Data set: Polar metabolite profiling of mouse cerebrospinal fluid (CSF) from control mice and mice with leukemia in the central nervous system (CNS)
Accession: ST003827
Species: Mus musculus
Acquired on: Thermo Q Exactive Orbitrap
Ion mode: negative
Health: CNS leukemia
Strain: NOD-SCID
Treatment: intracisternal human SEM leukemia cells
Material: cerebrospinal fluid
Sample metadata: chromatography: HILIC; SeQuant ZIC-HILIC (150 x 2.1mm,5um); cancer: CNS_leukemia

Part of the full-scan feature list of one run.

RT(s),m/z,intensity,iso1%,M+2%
564,80.965,1.9e6,-,-
564,423.079,1.4e6,-,-
564,421.063,1.3e6,-,-
564,112.052,1.3e6,-,-
564,154.051,8.6e5,-,-
564,345.028,8.2e5,-,-
564,449.075,7.5e5,-,-
564,202.072,6.0e5,-,-
564,116.007,5.8e5,-,-
564,411.079,5.8e5,-,-
564,391.069,5.8e5,-,-
564,300.073,5.7e5,-,-
564,174.017,5.7e5,-,-
564,411.105,5.0e5,-,-
564,94.030,4.6e5,-,-
566,339.058,4.4e6,15,-
566,355.053,1.9e6,-,-
566,278.999,7.7e5,-,-
566,316.036,7.3e5,-,-
566,377.054,4.7e5,-,-
566,135.056,4.6e6,-,-
566,351.057,3.2e6,-,-
566,317.033,2.9e6,-,-
566,135.025,1.3e6,-,-
566,359.043,1.3e6,-,-
566,201.021,9.4e5,-,-
566,387.038,8.0e5,-,-
566,570.998,7.7e5,-,-
566,174.963,7.0e5,-,-
566,166.070,6.1e5,-,-
566,348.094,5.2e5,-,-
568,187.025,3.0e6,-,-
568,175.017,2.8e6,-,-
568,186.004,1.2e6,-,-
568,82.030,1.1e6,-,-
568,349.043,9.8e5,-,-
568,212.057,7.3e5,-,-
568,263.089,7.0e5,-,-
568,211.002,6.8e5,-,-
568,100.988,6.4e5,-,-
568,125.002,6.0e5,-,-
568,373.042,5.4e5,-,-
568,185.046,5.2e5,-,-
568,218.067,5.2e5,-,-
568,394.063,4.8e5,-,-
568,186.041,4.7e5,-,-
569,323.062,5.4e6,-,-
569,200.057,2.7e6,-,-
569,507.081,5.3e5,-,-
569,314.052,4.8e5,-,-
571,257.982,2.4e6,-,-
571,226.036,1.2e6,-,-
571,259.985,9.6e5,-,-
571,276.044,4.6e5,-,-
572,165.067,5.7e6,-,-
572,123.056,4.4e6,-,-
572,385.063,3.7e6,16,-
572,104.035,3.4e6,-,-
572,406.009,2.9e6,-,-
572,329.052,1.9e6,-,-
572,152.035,1.0e6,-,-
572,228.052,9.4e5,-,-
572,393.049,9.0e5,-,-
572,135.026,8.3e5,-,-
572,183.078,5.2e5,-,-
572,153.990,5.1e5,-,-
574,345.058,3.2e6,-,-
574,169.014,2.5e6,-,-
574,225.099,2.0e6,-,-
574,327.047,1.8e6,-,-
574,122.025,1.0e6,-,-
574,391.089,9.6e5,-,-
574,453.101,8.7e5,-,-
574,183.030,8.6e5,-,-
574,255.062,7.8e5,-,-
574,275.022,7.4e5,-,-
574,324.066,7.1e5,-,-
574,139.051,7.0e5,-,-
574,271.987,7.0e5,-,-
574,166.054,6.6e5,-,-
574,189.004,6.5e5,-,-
574,123.009,5.3e5,-,-
574,337.078,5.1e5,-,-
574,382.025,4.7e5,-,-
576,563.987,1.4e6,-,-
576,153.019,1.1e6,-,-
576,188.057,7.0e5,-,-
576,189.041,5.6e5,-,-
576,230.980,5.1e5,-,-
576,132.030,4.7e5,-,-
577,227.068,4.9e5,-,-
577,291.072,4.6e6,14,-
577,243.015,1.9e6,-,-
577,171.030,1.6e6,-,-
577,255.015,9.5e5,-,-
577,128.007,5.5e5,-,-
577,375.999,5.1e5,-,-
577,483.080,4.6e5,-,-
577,155.046,4.6e5,-,-
577,96.977,4.5e5,-,-
578,248.049,1.9e6,22,-
578,383.064,1.4e6,-,-
578,292.040,9.4e5,-,-
578,350.042,9.2e5,-,-
578,460.961,5.4e5,-,-
579,177.041,2.3e6,-,-
579,153.067,2.2e6,-,-
579,321.028,9.7e5,-,-
579,185.987,8.0e5,-,-
579,523.075,6.3e5,-,-
579,396.999,5.3e5,-,-
579,586.993,5.0e5,-,-
579,97.030,4.6e5,-,-
580,333.028,4.5e6,-,-
580,422.004,2.6e6,-,-
580,332.031,1.3e6,-,-
580,463.054,1.2e6,-,-
580,136.040,1.1e6,-,-
580,199.991,9.9e5,-,-
580,315.036,8.0e5,-,-
580,495.081,7.7e5,-,-
580,278.052,7.4e5,-,-
580,337.089,6.3e5,-,-
580,322.050,6.0e5,-,-
580,244.046,5.5e5,-,-
580,309.019,5.2e5,-,-
580,129.024,4.7e5,-,-
582,74.025,3.5e6,-,-
582,427.054,3.1e6,-,-
582,419.068,2.3e6,-,-
582,353.054,1.8e6,-,-
582,382.101,9.8e5,-,-
582,197.979,7.7e5,-,-
582,334.032,7.3e5,-,-
582,197.057,5.6e5,-,-
582,129.024,5.2e5,-,-
582,352.042,5.1e5,-,-
582,164.035,5.0e5,-,-
582,464.073,4.7e5,-,-
582,151.994,4.6e5,-,-
584,401.058,5.6e6,16,1
584,321.047,4.2e6,-,-
584,351.038,4.1e6,-,-
584,292.068,2.7e6,-,-
584,379.033,2.7e6,17,-
584,408.048,2.5e6,-,-
584,213.982,2.4e6,-,-
584,381.049,2.2e6,13,-
584,259.046,1.8e6,4,-
584,465.070,1.8e6,-,-
584,397.044,1.1e6,-,-
584,295.885,1.1e6,-,-
584,108.043,8.6e5,-,-
584,76.970,7.5e5,-,-
584,288.084,7.2e5,-,-
584,380.053,6.7e5,-,-
584,426.058,6.7e5,-,-
584,395.028,6.0e5,-,-
584,349.023,5.8e5,-,-
584,481.065,5.4e5,-,-
584,214.049,5.3e5,-,-
584,352.058,5.0e5,-,-
584,305.071,4.8e5,-,-
584,155.018,4.6e5,-,-
584,378.105,4.5e5,-,-
584,405.030,4.5e5,-,-
585,435.060,8.5e5,-,-
585,121.041,2.5e6,-,-
585,257.030,1.3e6,-,-
585,271.046,1.3e6,-,-
585,295.067,9.0e5,-,-
585,131.024,7.0e5,-,-
585,88.012,6.3e5,-,-
585,125.002,5.4e5,-,-
587,219.051,1.5e6,-,-
587,406.072,8.6e5,-,-
587,211.025,8.5e5,-,-
587,322.078,7.4e5,-,-
587,297.883,6.3e5,-,-
587,340.963,5.7e5,-,-
587,341.955,4.7e5,-,-
588,273.025,5.1e6,-,-
588,339.960,4.4e6,-,-
588,405.068,4.2e6,-,-
588,304.068,3.1e6,-,-
588,371.047,1.9e6,-,-
588,317.052,7.0e5,-,-
588,118.015,5.3e5,-,-
588,186.041,4.8e5,-,-
588,174.077,4.6e5,-,-
590,152.060,2.7e6,-,-
590,174.041,2.4e6,-,-
590,316.068,9.2e5,-,-
590,185.009,8.6e5,-,-
590,174.088,8.3e5,-,-
590,389.073,8.0e5,-,-
590,274.029,7.6e5,-,-
590,197.996,6.5e5,-,-
590,363.057,6.2e5,-,-
590,189.041,4.7e5,-,-
590,100.987,4.6e5,-,-
591,229.036,2.4e6,14,-
592,369.047,6.6e5,-,-
592,650.042,5.0e5,-,-
593,301.057,1.6e6,-,-
593,131.083,8.7e5,-,-
593,251.041,7.7e5,-,-
595,333.047,4.6e6,-,-
595,239.115,3.7e6,12,-
595,134.046,2.5e6,-,-
595,249.062,2.5e6,11,-
595,233.030,8.9e5,-,-
595,192.052,5.1e5,-,-
596,234.062,6.0e5,-,-
596,374.054,5.5e5,-,-
598,193.035,5.1e6,-,-
598,201.041,4.1e6,-,-
598,447.060,3.6e6,22,-
598,477.070,3.4e6,-,-
598,493.065,1.5e6,25,-
598,202.036,1.4e6,-,-
598,362.054,1.2e6,-,-
598,377.018,1.2e6,8,-
598,446.063,9.6e5,-,-
598,381.105,8.4e5,-,-
598,232.046,8.3e5,-,-
598,476.073,7.9e5,-,-
598,378.037,7.9e5,-,-
598,261.025,7.7e5,-,-
598,191.028,5.2e5,-,-
598,505.065,5.1e5,-,-
598,100.988,4.8e5,-,-
598,535.075,4.6e5,-,-
600,425.004,3.9e6,-,-
600,213.002,1.4e6,-,-
600,272.041,1.2e6,-,-
600,361.023,1.0e6,-,-
600,502.981,9.9e5,-,-
600,367.089,9.8e5,-,-
600,294.994,9.5e5,-,-
600,197.977,7.7e5,-,-
600,135.026,7.6e5,-,-
600,132.030,6.6e5,-,-
600,319.079,6.5e5,-,-
600,599.021,5.6e5,-,-
600,475.054,5.5e5,-,-
600,478.073,5.2e5,-,-
600,508.054,4.9e5,-,-
600,326.110,4.9e5,-,-
600,266.060,4.6e5,-,-
601,405.030,2.2e6,-,-
601,188.057,1.4e6,-,-
601,135.025,8.8e5,-,-
601,217.016,7.7e5,-,-
601,77.013,6.6e5,-,-
601,193.062,5.7e5,-,-
601,230.031,5.0e5,-,-
601,405.017,4.4e5,-,-
602,426.006,5.4e5,-,-
603,76.012,2.3e6,-,-
603,126.020,2.2e6,-,-
603,118.999,2.2e6,-,-
603,503.055,2.1e6,18,-
603,137.041,1.8e6,-,-
603,321.083,1.4e6,-,-
603,72.993,1.2e6,-,-
603,507.062,1.2e6,-,-
603,465.089,1.0e6,24,-
603,75.011,7.4e5,-,-
603,365.073,6.4e5,-,-
603,246.062,5.8e5,-,-
603,100.987,4.9e5,-,-
603,148.062,4.5e5,-,-
604,506.059,5.5e6,-,-
604,436.082,4.9e6,22,-
604,276.044,3.6e6,16,-
604,221.030,1.8e6,-,-
604,364.070,1.7e6,-,-
604,398.054,1.1e6,-,-
604,191.011,7.1e5,-,-
604,75.011,6.5e5,-,-
604,415.053,6.1e5,-,-
604,102.020,5.7e5,-,-
604,279.948,4.9e5,-,-
604,200.986,4.9e5,-,-
604,262.065,4.8e5,-,-
606,261.062,5.1e6,-,-
606,171.007,5.0e6,-,-
606,297.026,2.6e6,-,-
606,439.110,2.1e6,20,3
606,251.052,1.9e6,-,-
606,198.041,1.6e6,-,-
606,212.020,1.6e6,-,-
606,144.030,1.4e6,-,-
606,307.031,1.3e6,-,-
606,361.042,1.2e6,-,-
606,118.051,1.1e6,-,-
606,403.052,1.0e6,-,-
606,332.063,9.5e5,-,-
606,453.089,8.3e5,-,-
606,201.004,7.9e5,-,-
606,346.079,7.5e5,-,-
606,197.996,6.3e5,-,-
606,259.057,6.0e5,-,-
608,181.014,1.4e6,-,-
608,458.041,1.0e6,23,-
608,137.025,7.2e5,-,-
608,230.067,4.7e5,-,-
609,291.084,2.2e6,-,-
609,153.990,5.0e5,-,-
611,166.061,6.5e5,-,-
611,205.036,5.6e5,-,-
611,100.987,5.1e5,-,-
611,421.063,4.6e5,-,-
612,223.046,2.3e6,-,-
612,289.057,2.0e6,-,-
612,189.052,1.8e6,-,-
612,359.063,1.2e6,-,-
612,387.058,1.1e6,-,-
612,90.028,8.5e5,-,-
612,458.903,7.7e5,-,-
612,197.978,7.6e5,-,-
612,290.052,7.4e5,-,-
612,226.036,6.4e5,-,-
612,353.073,5.3e5,-,-
612,125.036,5.0e5,-,-
612,268.030,4.9e5,-,-
612,469.121,4.9e5,-,-
612,487.095,4.5e5,-,-
612,417.068,4.4e5,-,-
614,355.052,1.3e6,-,-
614,303.036,1.2e6,-,-
614,262.057,1.2e6,-,-
614,371.047,1.0e6,-,-
614,197.996,6.5e5,-,-
614,348.058,5.0e5,-,-
614,317.016,4.9e5,-,-
615,357.047,1.3e6,-,-
615,336.047,3.5e6,-,-
615,210.029,3.2e6,-,-
615,141.019,2.0e6,-,-
615,337.041,1.6e6,-,-
615,274.105,1.5e6,15,-
615,382.080,1.3e6,-,-
615,419.083,8.5e5,-,-
615,135.025,6.5e5,-,-
615,413.058,5.5e5,-,-
615,286.920,5.3e5,-,-
617,222.062,7.0e5,-,-
617,78.959,4.8e5,-,-
617,206.031,4.7e5,-,-
617,176.057,4.7e5,-,-
618,289.020,5.3e5,-,-
619,231.015,1.7e6,-,-
619,380.053,1.2e6,-,-
619,397.044,1.1e6,-,-
619,217.016,9.8e5,-,-
619,100.988,6.3e5,-,-
619,299.041,6.2e5,-,-
619,228.015,4.7e5,-,-
619,214.036,4.5e5,-,-
620,425.004,2.6e6,16,-
620,191.011,1.4e6,-,-
620,421.074,1.3e6,-,-
620,129.014,1.2e6,-,-
620,502.981,8.3e5,-,-
620,511.075,8.2e5,-,-
620,520.991,7.6e5,-,-
620,421.044,7.4e5,-,-
620,439.054,6.4e5,-,-
620,243.015,5.8e5,-,-
620,436.054,5.7e5,39,-
620,389.058,5.7e5,-,-
621,381.049,4.6e6,12,-
621,443.015,1.9e6,14,-
621,361.018,8.0e5,-,-
621,617.033,5.9e5,-,-
622,231.051,3.5e6,10,-
622,127.999,3.2e6,-,-
622,149.034,1.7e6,-,-
622,157.014,1.4e6,-,-
622,403.063,1.3e6,-,-
622,129.015,1.1e6,-,-
622,385.052,1.1e6,-,-
622,191.027,1.1e6,-,-
622,363.069,7.6e5,-,-
622,219.034,5.6e5,-,-
622,530.100,4.7e5,-,-
622,289.001,4.6e5,-,-
623,364.991,4.3e6,-,-
623,362.994,4.3e6,-,-
623,586.994,3.8e6,-,-
623,275.013,2.6e6,-,-
623,259.985,2.4e6,-,-
623,350.976,2.1e6,-,-
623,602.988,1.7e6,-,-
623,423.040,1.4e6,-,-
623,441.051,1.3e6,-,-
623,605.005,9.0e5,-,-
623,428.030,5.0e5,-,-
